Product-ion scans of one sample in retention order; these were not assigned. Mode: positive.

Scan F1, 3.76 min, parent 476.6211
80.053 <121>
87.044 <56>
89.058 <811>
102.066 <122>
113.057 <42>
124.081 <235>
131.085 <41>
133.085 <999>
134.090 <60>
144.077 <98>
146.093 <167>
155.099 <369>
164.106 <102>
166.086 <87>
168.108 <49>
175.095 <69>
177.112 <488>
188.103 <93>
199.125 <182>
200.118 <40>
210.115 <78>
221.135 <133>
232.132 <72>
243.127 <40>
263.141 <51>
265.163 <79>
349.182 <43>
393.156 <54>
393.218 <45>
455.976 <50>

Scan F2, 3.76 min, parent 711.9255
87.043 <157>
89.059 <999>
124.083 <243>
131.073 <157>
133.086 <759>
144.077 <228>
175.091 <153>
177.112 <932>
199.119 <168>
221.134 <580>
229.051 <120>
229.148 <131>
232.126 <146>
243.152 <217>
252.148 <116>
324.872 <138>
353.219 <206>
363.697 <123>
428.257 <123>
481.813 <138>
482.269 <146>
492.502 <123>
529.460 <131>
660.408 <195>
661.406 <180>
701.384 <195>
701.934 <165>
703.430 <120>
703.718 <123>
703.915 <266>
704.431 <195>
708.837 <131>
709.450 <269>
709.950 <284>
710.368 <161>
711.927 <962>

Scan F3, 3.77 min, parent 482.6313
80.053 <130>
87.042 <116>
89.058 <769>
102.068 <183>
117.089 <110>
124.080 <430>
131.068 <105>
133.084 <999>
134.089 <94>
146.094 <189>
155.100 <354>
164.106 <89>
166.088 <394>
168.105 <221>
175.094 <102>
177.113 <438>
178.111 <86>
188.105 <194>
191.051 <64>
199.126 <137>
207.051 <65>
210.112 <206>
215.127 <206>
221.141 <168>
232.127 <84>
233.784 <62>
252.116 <75>
265.161 <64>
322.205 <92>
327.199 <75>
349.182 <78>
393.208 <68>
419.217 <68>
421.232 <76>
470.253 <64>
476.318 <81>

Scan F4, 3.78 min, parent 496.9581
80.050 <98>
87.041 <188>
89.059 <927>
103.041 <58>
124.083 <218>
131.065 <74>
133.085 <999>
144.078 <186>
146.093 <152>
155.098 <202>
166.089 <197>
168.109 <75>
175.097 <91>
177.111 <486>
178.112 <129>
188.103 <195>
189.107 <61>
199.127 <207>
207.058 <58>
215.129 <146>
219.106 <67>
221.139 <215>
235.804 <68>
243.147 <69>
251.079 <84>
258.149 <65>
265.166 <163>
271.148 <81>
335.926 <68>
414.332 <108>
479.292 <58>
494.294 <77>

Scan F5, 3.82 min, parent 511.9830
87.043 <68>
89.059 <699>
90.062 <66>
102.067 <186>
115.078 <93>
124.082 <299>
131.070 <96>
133.045 <58>
133.064 <73>
133.084 <999>
144.082 <54>
146.093 <244>
155.099 <141>
164.104 <114>
166.091 <286>
177.112 <644>
188.102 <258>
197.114 <69>
199.127 <154>
210.113 <134>
215.128 <607>
221.140 <335>
233.801 <57>
243.147 <140>
254.141 <60>
259.155 <120>
265.162 <167>
272.830 <68>
344.874 <56>
415.247 <101>
451.073 <64>
468.254 <53>
479.289 <201>
480.288 <66>
481.262 <58>
497.303 <173>

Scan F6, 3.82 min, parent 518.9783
80.055 <101>
89.059 <764>
102.066 <255>
124.080 <376>
133.085 <736>
146.094 <66>
155.098 <152>
166.090 <209>
168.105 <98>
175.089 <64>
177.110 <999>
178.110 <66>
188.098 <120>
193.046 <101>
199.125 <100>
201.116 <71>
210.120 <120>
221.138 <197>
228.798 <89>
232.131 <105>
254.135 <74>
265.162 <165>
270.842 <69>
276.157 <116>
283.183 <66>
305.165 <110>
320.794 <69>
326.228 <74>
383.193 <110>
397.247 <83>
457.104 <81>
516.275 <69>

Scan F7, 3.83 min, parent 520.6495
80.053 <140>
87.042 <114>
89.058 <856>
102.067 <248>
107.069 <53>
117.090 <94>
124.079 <167>
133.085 <999>
142.090 <54>
146.093 <259>
155.098 <228>
164.104 <97>
166.090 <166>
168.106 <125>
177.112 <572>
188.104 <140>
190.123 <62>
199.126 <328>
210.114 <111>
219.122 <43>
221.139 <218>
232.125 <82>
243.157 <157>
251.079 <41>
254.143 <67>
265.167 <95>
276.156 <89>
309.185 <47>
331.176 <43>
353.216 <43>
371.224 <72>
397.243 <62>
518.282 <41>

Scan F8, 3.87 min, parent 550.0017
80.052 <172>
87.044 <46>
89.059 <999>
102.066 <192>
108.070 <50>
117.089 <95>
124.078 <142>
125.084 <48>
133.084 <870>
134.090 <62>
146.095 <190>
155.099 <359>
156.104 <56>
159.083 <42>
166.088 <45>
168.105 <75>
175.093 <67>
177.112 <588>
187.094 <41>
188.100 <128>
190.122 <58>
194.008 <42>
199.128 <173>
200.129 <90>
210.124 <83>
212.135 <77>
221.135 <325>
222.144 <50>
243.148 <92>
261.134 <86>
265.164 <46>
283.173 <128>
341.132 <51>
344.218 <41>
512.799 <45>
543.650 <41>

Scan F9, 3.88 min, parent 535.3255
80.055 <155>
89.058 <431>
102.069 <315>
103.026 <56>
103.038 <56>
111.075 <148>
113.059 <57>
124.079 <160>
131.066 <79>
133.085 <999>
139.044 <64>
139.071 <57>
146.092 <101>
147.063 <89>
155.098 <420>
164.105 <91>
168.105 <91>
175.097 <69>
177.111 <477>
188.110 <74>
199.094 <111>
199.131 <89>
201.116 <61>
207.067 <88>
209.108 <64>
221.112 <57>
221.139 <281>
297.195 <57>
309.190 <59>
413.231 <69>
434.754 <77>
441.168 <57>
476.288 <59>
479.240 <72>
526.327 <86>
533.294 <94>

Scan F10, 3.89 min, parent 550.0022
80.052 <86>
87.042 <98>
89.058 <838>
102.067 <237>
111.070 <115>
124.080 <235>
131.071 <60>
133.087 <999>
134.090 <108>
144.077 <160>
146.092 <266>
155.098 <427>
166.089 <146>
168.109 <82>
175.094 <108>
177.111 <795>
188.103 <173>
189.100 <64>
191.769 <64>
194.131 <81>
199.124 <124>
219.113 <60>
221.118 <106>
221.138 <184>
229.249 <57>
235.807 <69>
239.151 <77>
243.146 <156>
267.084 <64>
301.019 <64>
309.192 <70>
441.276 <60>
499.802 <62>
543.978 <72>
547.360 <62>
548.317 <72>

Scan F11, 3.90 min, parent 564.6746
87.043 <179>
89.058 <861>
90.063 <79>
102.067 <150>
117.094 <78>
124.079 <328>
131.072 <106>
133.085 <999>
134.090 <98>
144.074 <106>
146.094 <301>
155.098 <326>
164.101 <119>
166.092 <104>
168.107 <99>
175.096 <64>
177.110 <863>
189.041 <55>
190.100 <72>
193.119 <65>
199.124 <595>
221.138 <236>
235.797 <99>
237.130 <70>
243.153 <119>
265.162 <125>
266.170 <78>
283.182 <65>
297.832 <57>
309.190 <61>
353.214 <64>
437.245 <77>
480.205 <72>
513.153 <64>
562.294 <74>

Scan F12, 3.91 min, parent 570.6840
84.082 <103>
87.042 <165>
89.058 <999>
107.084 <120>
117.094 <173>
124.081 <243>
131.070 <156>
133.085 <938>
144.073 <103>
146.094 <262>
166.093 <218>
177.111 <731>
199.128 <260>
201.168 <100>
210.116 <260>
215.126 <388>
217.105 <142>
219.121 <198>
221.115 <195>
221.141 <502>
232.097 <120>
232.122 <140>
243.151 <120>
247.825 <131>
254.104 <123>
255.142 <229>
265.170 <145>
269.811 <128>
276.154 <154>
287.170 <109>
298.181 <173>
344.233 <112>
354.213 <114>
512.158 <100>
529.574 <112>
564.993 <109>

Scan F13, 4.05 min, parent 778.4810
83.048 <98>
103.036 <68>
133.067 <66>
144.078 <72>
147.065 <57>
157.107 <60>
177.087 <70>
177.113 <166>
189.999 <60>
198.811 <62>
215.126 <519>
216.129 <135>
217.133 <59>
231.134 <59>
259.154 <80>
294.086 <68>
348.212 <78>
378.206 <78>
444.202 <55>
491.116 <55>
500.146 <70>
534.210 <59>
580.582 <90>
601.999 <55>
635.639 <60>
648.397 <90>
658.116 <55>
680.635 <70>
721.153 <59>
743.459 <113>
761.447 <55>
762.471 <59>
765.119 <80>
768.055 <59>
776.323 <66>
778.485 <999>

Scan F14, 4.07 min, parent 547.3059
87.042 <82>
89.059 <680>
95.084 <63>
102.067 <126>
114.073 <72>
124.080 <488>
131.068 <124>
133.053 <80>
133.086 <714>
134.089 <70>
140.070 <145>
144.075 <63>
146.093 <146>
155.099 <187>
156.092 <61>
166.091 <176>
167.098 <65>
168.107 <196>
177.111 <767>
182.067 <63>
190.118 <159>
199.125 <139>
207.077 <67>
212.137 <69>
221.136 <193>
232.132 <82>
236.152 <59>
265.161 <78>
320.180 <128>
361.915 <63>
368.203 <74>
371.219 <72>
382.213 <63>
436.286 <67>
544.355 <59>
547.311 <999>

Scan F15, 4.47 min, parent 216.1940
113.096 <83>
133.925 <54>
150.901 <64>
155.126 <79>
155.968 <42>
171.018 <61>
173.909 <61>
173.954 <71>
174.186 <366>
198.182 <101>
206.075 <83>
216.194 <999>

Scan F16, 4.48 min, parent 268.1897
129.071 <68>
188.134 <63>
190.964 <88>
206.897 <55>
226.920 <43>
243.866 <75>
253.041 <60>
268.186 <999>

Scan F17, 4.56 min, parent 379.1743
85.063 <406>
95.083 <531>
102.968 <421>
119.089 <515>
121.105 <531>
134.103 <297>
135.116 <702>
159.084 <265>
163.146 <328>
167.106 <671>
171.101 <484>
176.871 <468>
177.130 <999>
180.139 <562>
217.117 <312>
260.035 <406>
289.158 <796>
297.158 <328>
303.141 <328>
319.067 <546>
319.150 <733>
320.163 <312>
321.172 <811>
322.177 <328>
327.263 <437>
357.231 <453>
361.164 <250>
361.196 <484>

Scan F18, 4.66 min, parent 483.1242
89.058 <65>
123.115 <59>
138.122 <56>
145.026 <82>
146.159 <68>
160.107 <73>
161.130 <90>
167.094 <82>
171.010 <65>
181.051 <107>
182.035 <113>
189.122 <76>
193.059 <76>
213.128 <79>
219.001 <79>
233.117 <62>
237.079 <98>
242.282 <53>
243.154 <59>
261.099 <82>
289.059 <70>
293.041 <84>
324.847 <98>
355.069 <65>
419.185 <82>
422.178 <73>
423.077 <65>
426.276 <73>
432.764 <82>
442.539 <65>
447.297 <70>
463.374 <115>
463.401 <138>
481.201 <129>
481.285 <163>
483.131 <999>

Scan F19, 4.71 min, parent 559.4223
89.058 <333>
98.984 <211>
103.037 <204>
117.092 <455>
139.071 <197>
166.928 <177>
175.130 <347>
177.111 <190>
199.151 <170>
221.137 <279>
227.135 <184>
233.175 <421>
261.125 <163>
291.211 <354>
313.143 <218>
320.188 <177>
345.007 <177>
348.169 <177>
349.250 <258>
376.816 <258>
385.119 <218>
425.031 <224>
425.071 <163>
429.188 <218>
519.058 <218>
520.829 <177>
524.410 <163>
530.166 <197>
531.128 <245>
538.810 <224>
541.397 <999>
550.325 <170>
556.762 <211>
557.084 <367>
557.142 <204>
559.416 <204>

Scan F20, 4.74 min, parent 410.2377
102.056 <243>
115.037 <169>
125.036 <113>
161.095 <158>
195.124 <124>
199.129 <181>
214.977 <135>
215.178 <124>
261.167 <113>
283.244 <192>
293.912 <135>
302.883 <113>
307.696 <107>
312.900 <113>
325.160 <141>
340.196 <186>
347.244 <107>
351.223 <141>
375.226 <124>
377.216 <124>
387.197 <119>
391.230 <113>
410.239 <999>

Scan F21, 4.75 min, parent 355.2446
165.069 <77>
183.050 <50>
224.164 <55>
227.073 <83>
253.172 <58>
267.097 <55>
304.187 <108>
307.138 <47>
308.272 <77>
309.017 <63>
313.141 <77>
344.193 <108>
353.227 <50>
353.270 <50>
355.249 <999>

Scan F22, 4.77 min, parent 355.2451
81.069 <66>
117.071 <70>
171.131 <46>
225.062 <64>
241.126 <54>
243.164 <46>
261.146 <79>
293.041 <58>
295.286 <38>
311.212 <85>
325.172 <56>
326.184 <66>
338.188 <44>
339.199 <48>
353.170 <75>
353.235 <40>
355.244 <999>

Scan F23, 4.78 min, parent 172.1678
113.941 <85>
136.036 <89>
145.974 <76>
145.998 <85>
149.939 <98>
153.958 <95>
172.170 <999>

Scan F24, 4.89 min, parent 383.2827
171.138 <999>
172.140 <200>
365.255 <144>

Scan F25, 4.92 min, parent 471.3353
171.137 <999>
172.141 <87>
453.304 <183>
454.309 <46>
471.335 <42>

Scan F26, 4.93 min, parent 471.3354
171.137 <999>
172.141 <121>
453.305 <183>
454.310 <52>
471.335 <41>

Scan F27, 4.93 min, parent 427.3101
171.137 <999>
172.140 <111>
409.279 <142>
410.279 <41>

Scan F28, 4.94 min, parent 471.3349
133.085 <45>
171.137 <999>
172.140 <113>
453.305 <160>
454.309 <44>

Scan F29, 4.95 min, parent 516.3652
89.058 <43>
171.137 <999>
172.141 <125>
497.334 <191>
498.335 <49>
514.359 <263>

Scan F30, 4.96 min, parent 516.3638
89.059 <44>
133.085 <43>
171.137 <999>
172.141 <125>
497.332 <215>
498.339 <53>
514.359 <239>

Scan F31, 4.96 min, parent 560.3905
89.059 <40>
133.085 <61>
171.137 <999>
172.140 <103>
541.359 <215>
542.362 <57>
558.385 <448>

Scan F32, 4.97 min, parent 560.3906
89.059 <48>
133.085 <58>
171.137 <999>
172.141 <114>
541.358 <263>
542.364 <71>
558.385 <587>

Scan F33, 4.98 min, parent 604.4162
89.059 <72>
133.085 <46>
171.137 <999>
172.141 <101>
585.386 <152>
586.385 <43>
602.412 <520>

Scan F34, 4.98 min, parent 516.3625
133.086 <42>
171.137 <999>
172.140 <82>
497.331 <201>
498.334 <66>
514.359 <268>

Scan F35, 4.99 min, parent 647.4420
89.059 <66>
133.084 <70>
171.137 <999>
172.141 <121>
629.409 <180>
630.411 <54>
647.442 <313>

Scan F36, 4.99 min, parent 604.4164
89.059 <56>
133.085 <59>
171.137 <999>
172.140 <116>
585.385 <182>
586.388 <44>
602.412 <534>
604.418 <41>

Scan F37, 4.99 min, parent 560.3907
89.058 <56>
133.085 <46>
171.137 <999>
172.141 <90>
541.357 <163>
558.385 <360>

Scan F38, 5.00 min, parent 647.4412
89.059 <56>
133.086 <66>
171.137 <999>
172.141 <122>
629.411 <196>
630.416 <90>
647.441 <351>

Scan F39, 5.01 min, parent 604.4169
89.059 <62>
133.086 <57>
171.138 <999>
172.141 <115>
585.387 <179>
586.387 <54>
602.412 <511>

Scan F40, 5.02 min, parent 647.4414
89.059 <61>
133.085 <82>
171.137 <999>
172.141 <106>
629.411 <216>
630.415 <67>
647.442 <315>

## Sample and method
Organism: Homo sapiens
Instrument: maXis
Study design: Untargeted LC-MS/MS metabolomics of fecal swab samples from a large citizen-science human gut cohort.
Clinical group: healthy
Material: feces
Extract: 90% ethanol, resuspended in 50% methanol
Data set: AmericanGut3K dataset
MassIVE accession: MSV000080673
